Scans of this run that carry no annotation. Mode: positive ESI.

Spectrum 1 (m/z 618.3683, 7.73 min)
145.101|34
161.096|72
175.075|36
189.092|40
193.087|39
195.116|44
201.090|33
223.111|56
227.106|47
237.163|63
247.147|101
251.107|41
251.142|54
255.173|36
265.158|245
266.161|52
267.138|38
275.142|106
283.168|169
293.153|463
294.157|98
311.164|999
312.167|219
329.174|36
345.204|46
353.174|86
371.185|126
372.186|33

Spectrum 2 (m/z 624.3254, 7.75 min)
311.165|36
333.144|116
334.154|33
365.171|63
366.173|22
393.165|712
394.168|251
395.172|26
453.186|999
454.191|274
455.187|31
563.288|22
624.318|483

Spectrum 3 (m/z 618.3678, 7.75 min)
145.101|40
161.096|66
175.075|44
189.091|45
193.086|54
195.117|67
223.111|65
225.128|37
227.106|50
233.131|45
237.164|76
247.148|93
251.106|45
251.142|67
265.158|272
266.163|58
267.138|41
275.142|120
283.169|182
284.173|39
293.153|502
294.156|113
311.164|999
312.167|257
313.172|37
345.204|55
353.174|90
371.183|132

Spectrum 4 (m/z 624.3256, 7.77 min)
265.156|20
311.161|51
333.144|141
365.172|105
366.176|22
393.165|765
394.168|216
395.172|39
453.188|999
454.190|309
455.187|53
563.298|42
624.322|496

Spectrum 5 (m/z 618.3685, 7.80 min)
145.101|36
161.096|66
175.075|34
189.091|36
193.087|40
195.117|57
223.112|70
225.126|38
227.106|40
233.132|43
237.163|67
247.147|95
251.108|35
251.143|56
265.159|234
266.162|55
267.137|36
275.143|116
283.168|158
284.171|35
293.153|474
294.157|111
311.164|999
312.167|237
313.174|36
345.205|52
353.173|96
371.185|120

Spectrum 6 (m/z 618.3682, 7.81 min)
145.101|37
161.096|69
175.075|46
189.090|43
195.118|45
223.112|53
227.105|38
233.133|45
237.165|59
247.148|76
251.110|38
251.143|59
265.158|241
266.163|57
267.136|34
267.174|34
275.143|106
283.168|154
293.153|499
294.156|117
295.167|47
311.164|999
312.167|225
313.175|54
329.171|34
345.204|46
353.174|93
371.184|115

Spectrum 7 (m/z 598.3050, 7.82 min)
105.033|55
123.079|28
161.096|38
175.112|49
195.117|59
197.133|59
213.126|27
223.151|34
237.164|100
251.180|47
253.159|30
255.173|95
269.189|63
279.173|156
280.177|33
297.184|321
298.189|62
315.193|31
339.194|77
357.205|103
399.216|999
400.219|277
401.216|43
459.236|856
460.238|263
461.237|54
521.252|152
522.253|52

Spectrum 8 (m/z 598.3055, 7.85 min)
95.086|26
105.032|67
123.080|26
161.096|40
175.112|40
195.117|56
197.132|60
223.147|36
237.163|87
251.179|50
253.159|28
255.173|80
269.190|40
279.175|137
280.177|39
297.184|308
298.186|65
339.196|65
357.204|120
358.210|33
399.215|999
400.219|262
401.222|37
459.236|793
460.239|248
461.239|52
521.251|124
522.251|42

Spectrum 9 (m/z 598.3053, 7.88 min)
105.033|65
123.081|32
161.097|51
175.112|48
195.116|51
197.133|83
199.112|31
213.127|31
217.122|32
223.147|38
237.163|94
251.180|51
255.175|82
269.190|46
279.174|184
280.177|33
297.185|325
298.188|56
339.194|76
357.205|110
399.216|999
400.218|280
401.222|48
459.236|777
460.238|235
461.239|57
521.251|151
522.253|47

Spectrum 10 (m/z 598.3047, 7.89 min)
95.084|28
105.033|69
161.096|40
195.117|38
197.132|81
213.127|30
223.148|43
237.164|79
251.179|55
255.174|95
269.191|43
279.173|159
280.179|34
297.184|319
298.187|72
315.196|31
339.195|81
357.203|105
358.208|38
399.216|999
400.218|254
401.219|40
417.229|29
459.236|749
460.240|248
461.239|42
521.252|134
522.252|46

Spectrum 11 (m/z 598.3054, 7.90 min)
105.032|61
161.096|45
175.111|43
195.115|59
197.133|83
199.111|31
213.127|27
217.121|47
223.100|31
237.163|92
251.180|56
255.174|96
269.190|49
279.174|174
280.176|36
297.184|357
298.187|79
339.196|80
357.205|109
399.216|999
400.219|261
401.221|37
417.227|39
459.236|860
460.239|272
461.239|62
521.251|146
522.253|56

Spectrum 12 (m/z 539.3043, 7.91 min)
107.047|39
121.064|21
133.099|26
149.095|77
163.102|26
171.078|33
173.096|34
191.109|45
197.132|24
199.111|21
207.120|45
209.102|29
211.113|44
225.129|36
249.164|31
251.148|36
253.123|36
267.172|64
277.158|59
278.163|32
295.167|256
296.173|61
313.178|999
314.181|207
315.185|26
327.200|75
355.185|43
539.298|245

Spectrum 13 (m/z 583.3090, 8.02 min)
107.048|57
131.050|61
141.070|80
163.110|35
171.083|30
191.105|33
197.097|31
197.134|35
199.113|34
207.116|52
211.111|38
217.097|29
225.130|55
235.110|215
236.116|41
237.126|29
249.162|64
251.143|41
253.124|61
267.173|90
277.159|45
285.185|43
295.171|157
296.173|32
313.179|999
314.182|214
331.187|41
583.306|168

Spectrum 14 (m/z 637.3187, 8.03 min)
83.048|40
91.054|35
115.053|999
116.058|106
117.062|33
131.049|179
181.105|58
195.114|39
197.129|43
201.091|55
209.096|359
209.136|35
210.102|50
237.160|50
247.149|35
249.163|34
265.160|130
266.160|33
267.138|37
275.129|50
283.168|89
284.176|44
293.153|351
294.154|60
311.164|230
312.170|92
393.163|37
637.313|154

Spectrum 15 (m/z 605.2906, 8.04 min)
157.064|33
231.102|21
267.172|33
277.158|41
295.170|113
296.169|27
313.173|37
313.180|52
335.160|115
336.160|42
353.171|999
353.226|63
354.174|185
355.182|61

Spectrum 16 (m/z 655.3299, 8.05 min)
81.070|72
83.047|103
115.054|999
116.057|143
131.048|103
161.095|228
175.075|71
181.101|101
189.091|75
207.101|75
209.097|341
210.101|89
225.125|76
227.106|121
237.163|101
247.147|97
249.164|109
251.142|72
265.158|231
267.176|81
275.135|96
283.170|114
293.153|430
311.164|606
312.165|138
329.174|139
537.255|80
637.315|72

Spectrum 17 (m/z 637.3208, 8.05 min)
83.049|62
115.054|999
116.057|107
131.049|160
175.077|45
181.101|81
187.113|31
189.093|38
195.116|80
197.093|41
201.091|33
209.096|325
210.098|52
227.109|77
237.126|35
237.164|84
251.105|43
265.156|128
266.163|32
275.139|98
283.170|98
293.152|275
294.156|85
311.163|234
312.169|65
313.171|41
453.182|55
637.324|170

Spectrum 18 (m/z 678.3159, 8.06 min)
105.033|454
106.037|56
135.080|40
229.156|38
239.143|41
239.180|40
267.176|156
268.177|39
277.157|55
285.184|69
295.169|183
296.171|55
313.179|135
314.184|43
333.145|101
351.155|434
352.159|90
373.200|42
537.243|59
538.248|57
559.236|76
560.248|40
577.254|999
578.256|356
579.258|62
599.262|142
600.266|90
678.308|594

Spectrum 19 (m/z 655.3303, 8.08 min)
83.049|78
115.054|999
116.057|64
131.048|142
161.096|111
181.102|68
189.092|66
195.114|85
207.103|86
209.096|338
223.114|68
227.107|93
237.161|61
247.148|84
249.160|62
265.158|264
267.137|68
267.174|74
275.134|123
283.169|123
293.153|438
294.157|96
295.166|81
311.163|594
312.166|150
329.171|111
537.259|63
637.307|85

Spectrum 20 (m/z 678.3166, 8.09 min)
105.033|299
106.036|40
135.083|34
149.096|30
161.097|42
225.130|33
229.156|33
267.174|97
277.155|38
285.185|57
293.154|32
295.170|122
296.176|46
313.178|109
314.180|32
333.144|87
351.155|398
352.161|112
373.200|28
537.245|50
538.248|38
559.247|87
577.254|999
578.255|342
579.262|84
599.259|127
600.260|98
678.310|552

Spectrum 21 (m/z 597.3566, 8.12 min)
105.032|586
115.052|188
131.048|85
161.097|76
175.112|100
197.132|104
209.096|75
237.164|212
255.139|75
255.173|109
261.162|104
265.162|85
267.178|60
279.170|200
293.153|113
295.168|94
297.184|377
298.188|62
313.179|115
339.194|156
357.204|99
401.223|77
419.219|70
461.228|999
461.285|71
462.233|275
521.250|967
522.251|250

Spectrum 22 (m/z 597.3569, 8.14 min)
105.033|551
115.054|59
175.111|79
195.118|68
197.131|130
223.112|48
223.147|60
237.166|192
238.129|50
255.175|167
279.174|201
280.180|75
295.169|85
297.181|456
313.183|56
314.179|55
339.197|105
340.205|53
357.205|110
399.222|63
401.205|82
419.217|57
461.230|999
462.229|278
479.243|51
521.250|861
522.255|359
523.255|50

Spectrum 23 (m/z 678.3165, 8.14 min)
105.034|66
267.172|37
293.153|29
295.171|27
313.183|25
323.161|21
333.142|83
334.154|41
351.155|464
352.162|86
451.209|35
549.253|21
559.246|56
560.242|43
577.253|999
578.255|455
579.261|96
678.307|677

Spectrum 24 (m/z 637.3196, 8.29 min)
83.048|78
115.054|999
116.058|110
131.050|149
159.078|38
171.120|41
181.100|70
209.096|460
209.131|71
210.102|67
223.113|38
227.105|76
237.166|77
239.149|41
247.147|89
251.101|41
265.159|136
266.165|39
275.136|146
283.169|138
293.153|459
294.157|88
295.166|39
311.162|335
312.164|78
313.178|54
537.268|49
637.312|245

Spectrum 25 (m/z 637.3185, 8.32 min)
83.047|39
91.055|39
105.075|31
115.054|999
116.056|87
131.049|204
171.081|29
175.092|29
181.102|59
187.073|42
195.115|47
201.089|44
209.095|479
210.098|67
211.111|39
237.161|57
247.148|58
265.158|133
267.133|44
275.139|68
283.168|60
293.151|256
294.153|92
311.162|248
312.165|59
314.184|43
579.333|38
637.316|120

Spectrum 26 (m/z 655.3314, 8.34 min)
115.054|999
131.049|167
161.095|115
181.101|124
189.092|94
195.115|75
207.102|130
209.095|676
210.099|85
211.111|67
223.110|68
225.127|74
227.106|86
247.149|83
249.162|93
251.147|69
265.159|305
267.173|81
275.139|90
283.166|119
293.151|458
295.164|87
311.164|780
312.165|149
313.175|78
329.174|233
537.259|122
637.309|109

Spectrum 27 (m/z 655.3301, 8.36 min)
115.054|999
116.056|81
131.051|112
145.100|102
159.079|86
161.093|172
181.099|79
189.090|128
207.112|74
209.096|405
210.100|80
223.112|77
227.105|115
257.149|78
265.156|233
267.174|102
275.137|85
277.157|93
281.158|80
283.168|149
293.153|364
295.165|98
311.164|661
312.167|200
313.183|111
329.176|80
537.269|105
637.308|114

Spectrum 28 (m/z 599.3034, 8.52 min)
115.054|154
123.079|24
131.050|31
159.080|22
163.111|30
171.079|30
187.115|21
191.108|28
197.132|20
207.116|40
209.096|70
211.111|35
217.122|32
225.128|41
239.182|22
249.164|43
251.141|49
253.120|42
267.174|108
277.158|59
285.182|26
295.169|193
296.173|37
313.179|999
314.181|230
315.182|23
355.188|57

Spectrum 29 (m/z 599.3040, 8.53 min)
115.054|174
116.058|25
131.048|22
147.083|21
159.081|21
163.109|23
171.082|31
191.107|23
197.095|29
207.118|33
209.097|64
211.111|38
225.128|51
249.163|32
251.142|52
253.121|28
267.175|106
268.180|25
277.159|52
285.185|35
295.168|188
296.171|41
313.179|999
314.183|229
315.184|21
355.190|56
599.298|88

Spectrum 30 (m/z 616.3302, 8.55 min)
115.053|83
207.118|24
209.095|34
217.122|28
225.129|23
249.160|21
267.173|56
277.158|30
285.186|23
295.168|159
296.174|43
313.180|999
314.182|267
315.184|26
355.188|54
599.298|26

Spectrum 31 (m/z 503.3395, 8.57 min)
151.074|40
179.070|150
181.101|46
197.080|450
197.109|87
198.092|85
207.114|46
209.097|71
225.124|58
239.092|387
240.093|75
249.165|48
251.141|165
253.143|331
257.102|71
267.173|106
271.153|73
277.157|69
283.166|43
285.185|42
295.167|285
296.171|67
313.174|999
314.183|193
369.226|76
425.284|169
426.292|62
503.340|566

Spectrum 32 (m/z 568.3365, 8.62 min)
266.139|68
267.176|45
295.165|64
296.174|23
313.182|24
317.147|39
335.162|95
377.169|37
395.181|999
396.186|322
397.191|25
507.306|64
568.329|820

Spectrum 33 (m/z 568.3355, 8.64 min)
215.066|23
266.138|72
267.174|34
295.168|40
296.174|32
313.175|26
317.154|39
317.177|21
335.161|76
336.160|26
395.181|999
395.248|47
396.183|244
397.189|37
507.304|73
568.331|994

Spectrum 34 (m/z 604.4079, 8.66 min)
102.090|132
123.082|65
157.064|342
169.097|93
207.113|91
208.121|78
209.103|59
209.131|65
224.112|59
225.125|91
237.125|78
252.157|68
253.116|205
267.176|243
269.185|63
277.159|319
278.167|82
293.159|80
295.171|999
296.169|184
297.177|68
313.180|561
314.181|228
315.185|298
355.187|98
395.225|109
587.288|62
602.306|58

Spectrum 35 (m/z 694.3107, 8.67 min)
155.085|40
183.080|67
184.080|27
247.150|22
265.155|29
283.174|30
293.155|25
294.153|23
311.163|55
313.172|36
314.172|34
333.146|174
334.149|61
365.177|29
393.166|615
394.168|174
395.173|22
493.208|27
505.229|27
533.225|421
534.232|179
535.239|35
593.251|979
593.312|82
594.251|428
594.322|27
595.257|119
694.304|999

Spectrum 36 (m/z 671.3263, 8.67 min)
83.047|70
155.085|411
156.089|47
161.095|89
183.080|999
184.083|114
189.088|57
195.118|38
199.107|38
237.155|40
247.149|67
249.165|83
265.157|123
267.175|55
275.141|69
277.158|191
278.164|68
283.170|76
293.153|327
294.164|47
295.164|52
311.161|346
312.167|98
337.176|54
377.210|69
393.200|41
537.264|47
637.317|110

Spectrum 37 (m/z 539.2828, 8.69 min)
115.055|690
131.048|100
143.088|48
167.086|41
173.096|40
181.101|65
209.096|310
211.108|47
213.126|72
225.125|41
227.144|70
237.126|41
249.163|56
253.122|47
255.137|75
267.174|176
277.159|91
279.174|54
283.167|58
285.184|128
295.169|562
296.176|124
297.179|45
313.179|999
314.182|203
503.251|62
503.259|65
521.259|63

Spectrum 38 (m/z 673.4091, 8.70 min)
83.048|134
115.054|70
145.102|56
155.086|358
159.089|46
161.096|67
183.081|999
184.086|118
207.118|59
235.149|80
247.145|52
249.160|125
265.157|82
275.135|69
277.157|293
278.160|102
283.167|67
293.150|200
294.152|69
295.168|126
311.162|319
312.169|136
313.171|64
337.180|51
377.206|58
537.261|72
637.312|117
638.324|75

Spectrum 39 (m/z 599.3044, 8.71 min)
115.053|182
116.058|23
123.079|22
131.049|32
163.111|21
171.081|24
181.101|24
191.107|25
197.132|21
199.112|28
207.117|52
209.096|75
209.131|21
211.112|32
225.127|53
239.181|22
249.163|32
251.142|48
253.122|35
267.173|83
277.157|59
285.184|34
295.169|208
296.172|41
313.179|999
314.183|222
355.189|63
599.297|117

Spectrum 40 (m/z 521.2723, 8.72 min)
91.054|21
115.053|999
116.057|107
131.049|171
167.085|37
181.102|135
209.096|927
209.131|37
210.101|142
285.177|23
295.167|60
313.178|435
314.184|89
503.255|21
521.271|122

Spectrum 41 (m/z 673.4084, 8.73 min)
83.048|145
115.055|84
155.085|319
183.081|999
183.109|76
184.083|236
207.118|64
209.096|81
227.109|60
235.146|61
247.150|63
249.161|159
251.151|56
265.163|94
277.157|330
278.161|61
283.168|67
293.153|179
294.153|61
295.169|143
311.163|396
312.163|95
337.176|76
377.209|82
537.261|53
637.307|203
638.321|80
639.319|69

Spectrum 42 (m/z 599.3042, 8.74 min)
115.054|162
131.050|24
163.113|24
171.080|26
173.097|22
181.101|22
191.107|23
197.132|21
207.117|53
209.096|77
211.112|33
225.127|49
249.165|45
251.143|57
253.121|36
267.175|82
277.158|42
285.184|38
295.169|188
296.172|46
313.179|999
314.183|245
315.186|25
355.190|59
599.298|110

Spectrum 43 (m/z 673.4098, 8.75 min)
83.048|97
115.054|96
155.086|274
156.089|58
171.085|61
183.081|999
184.084|121
207.114|58
209.096|55
223.117|48
235.111|62
235.145|82
249.164|153
265.159|145
277.157|538
278.159|60
283.166|86
293.152|122
295.170|146
296.169|58
311.163|289
312.169|174
313.175|64
337.177|111
377.211|111
537.262|66
637.314|165
638.315|102

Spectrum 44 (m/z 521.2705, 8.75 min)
91.052|23
115.054|999
116.058|124
131.048|123
167.091|20
181.102|95
209.096|853
210.099|165
267.176|32
295.169|70
313.177|227
314.183|52
503.251|31
521.268|79

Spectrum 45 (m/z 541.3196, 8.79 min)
115.054|238
131.048|34
149.094|54
151.110|82
173.095|35
201.123|42
207.118|48
209.097|88
209.132|30
211.109|53
225.128|51
234.141|33
251.143|80
255.138|45
267.173|93
268.178|48
277.158|63
279.174|217
285.180|36
295.169|276
296.170|72
297.180|42
313.178|999
314.184|270
503.258|46
521.264|33
522.271|30
541.314|166

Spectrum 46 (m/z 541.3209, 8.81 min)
107.048|60
115.053|214
131.049|60
145.099|45
149.099|78
151.113|54
161.094|39
181.101|42
207.123|44
209.097|158
211.110|44
225.126|55
237.132|63
251.141|91
251.176|39
253.124|71
267.172|157
277.161|62
279.173|158
285.184|68
295.167|382
296.171|94
297.183|69
313.179|999
314.182|289
315.181|50
503.245|39
521.266|53

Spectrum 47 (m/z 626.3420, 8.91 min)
88.078|24
293.151|37
311.161|36
313.175|27
333.143|125
334.148|32
365.168|55
393.166|770
394.170|189
395.171|22
453.187|999
453.271|20
454.190|288
455.192|58
565.316|26
626.339|445

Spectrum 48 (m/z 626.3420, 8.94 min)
311.165|33
333.145|104
334.150|32
365.169|75
366.174|21
393.166|749
394.170|198
395.171|26
453.186|999
454.190|277
455.194|54
565.314|28
626.335|538

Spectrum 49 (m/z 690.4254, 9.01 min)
88.075|999
89.078|49
183.080|39
293.155|36
311.162|139
393.167|26
625.341|37
690.416|140

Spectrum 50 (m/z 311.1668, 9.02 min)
95.084|341
121.063|358
121.103|378
123.081|482
127.040|916
145.099|575
159.082|445
159.124|503
161.097|459
171.114|488
175.076|364
181.091|667
182.093|468
186.105|364
189.128|589
203.102|465
209.127|482
221.135|407
223.108|485
227.108|364
237.159|474
239.183|341
247.147|482
265.157|364
267.171|454
277.153|526
293.155|999
295.170|898

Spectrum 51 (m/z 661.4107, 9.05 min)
155.082|66
171.086|56
197.133|57
223.117|72
223.142|60
251.147|64
263.139|79
265.155|138
266.164|81
267.179|60
275.142|202
283.170|129
293.154|872
294.158|185
295.168|93
311.165|490
312.167|113
313.174|143
314.180|80
325.176|96
353.172|652
354.175|148
371.180|126
395.175|70
413.197|125
523.298|66
583.317|72
661.403|999

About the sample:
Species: Euphorbia abdelkuri
Mass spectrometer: Maxis II q-TOF
Preparation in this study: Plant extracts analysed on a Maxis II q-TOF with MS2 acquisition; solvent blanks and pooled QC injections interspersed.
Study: Various plant parts
